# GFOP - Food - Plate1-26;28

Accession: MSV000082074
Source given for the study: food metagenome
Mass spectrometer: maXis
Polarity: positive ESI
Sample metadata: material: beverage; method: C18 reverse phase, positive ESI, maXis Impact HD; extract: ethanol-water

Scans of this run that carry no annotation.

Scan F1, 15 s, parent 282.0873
Major, > 20 %:
127.0397 143.0199 147.0402 153.0404 155.0197 161.0299 173.0302 174.0359 183.0506 185.0301 192.0551 203.0412 221.0516
Moderate, 5–20 %:
85.0296 97.0290 113.0089 119.0195 131.0199 138.0356 144.0341 145.0394 157.0332 162.0426 167.0190 175.0317 186.0314 215.0418 245.0494

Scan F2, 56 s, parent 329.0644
Major, > 20 %:
105.0350 149.0601
Moderate, 5–20 %:
149.0131 164.9843
Minor, ≤ 5 %:
150.0611

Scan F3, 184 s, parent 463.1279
Major, > 20 %:
131.0030 149.0133 177.0228 195.0328 223.0291 241.0404 251.0584 279.0551 297.0643 298.0695
Moderate, 5–20 %:
139.0394 167.0255 178.0205 205.0163 232.0327 252.0663 315.0788 353.0685 371.0954
Minor, ≤ 5 %:
123.0443 140.0402 194.0132 197.0241 299.0720

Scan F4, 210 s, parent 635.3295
Major, > 20 %:
153.0187 213.1228 264.1255 319.0449
Moderate, 5–20 %:
116.0718 212.1285 214.1297 282.1366 311.1738 320.0536 341.1853 359.1966 369.1828 377.2028
Minor, ≤ 5 %:
127.0372 230.1414 315.0760 342.1884 360.1957 370.1884 378.2096 387.1881 388.1944 395.2122 551.2900 581.2953

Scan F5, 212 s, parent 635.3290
Major, > 20 %:
213.1238
Moderate, 5–20 %:
153.0176 214.1278 264.1223 265.1269 282.1337 311.1765 319.0447 341.1797 359.1942 369.1845 387.1933 405.1906
Minor, ≤ 5 %:
337.1107 342.1888

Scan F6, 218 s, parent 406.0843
Major, > 20 %:
303.0503 395.0290
Moderate, 5–20 %:
131.0036 143.0011 177.0076 189.0044 201.0086 203.0235 219.0203 237.0305 304.0563 305.0580 377.0193 378.0268
Minor, ≤ 5 %:
238.0337 359.0029

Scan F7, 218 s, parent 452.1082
Major, > 20 %:
237.0284 303.0507 304.0522
Moderate, 5–20 %:
201.0089 219.0181 287.0464 305.0545 325.0604 365.0778 377.0196 383.0833 395.0312
Minor, ≤ 5 %:
85.0289 158.9963 177.0081 255.0586 261.0286 265.0205 273.0323 347.0667 396.0266

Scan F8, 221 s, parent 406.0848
Major, > 20 %:
237.0293 303.0511 304.0525
Moderate, 5–20 %:
131.0009 201.0074 219.0177 377.0193 395.0308
Minor, ≤ 5 %:
98.9760 143.0021 161.0096 170.9975 221.0441 273.0287 287.0393 305.0569 359.0078

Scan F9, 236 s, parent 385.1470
Major, > 20 %:
385.1478
Moderate, 5–20 %:
120.0847 295.1125

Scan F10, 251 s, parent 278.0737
Major, > 20 %:
131.0020 149.0129 181.0509
Moderate, 5–20 %:
139.0430 153.0540 154.0631 167.0235 182.0530 272.0205
Minor, ≤ 5 %:
82.9832 110.0429 111.0441 112.9925 247.0127 274.9875

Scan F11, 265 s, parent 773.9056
Major, > 20 %:
270.1096 341.1837 369.1778 534.2563 535.2577
Moderate, 5–20 %:
72.0827 120.0826 136.0769 155.0815 166.0874 187.1105 247.1445 265.1549 271.1126 273.1442 342.1903 370.1805 433.1768 516.2448 554.2964 566.3022 584.3141 620.3261 632.8246 641.8316 642.3349 683.3766 766.4493

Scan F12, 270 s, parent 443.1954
Major, > 20 %:
241.0757 259.0860 277.0969
Moderate, 5–20 %:
260.0873 278.0990 443.1982
Minor, ≤ 5 %:
110.0751 123.0433 185.0491 203.0636 223.0656 242.0792 243.0806 261.0865 279.0993 295.1075 300.1106 339.1174 441.2448
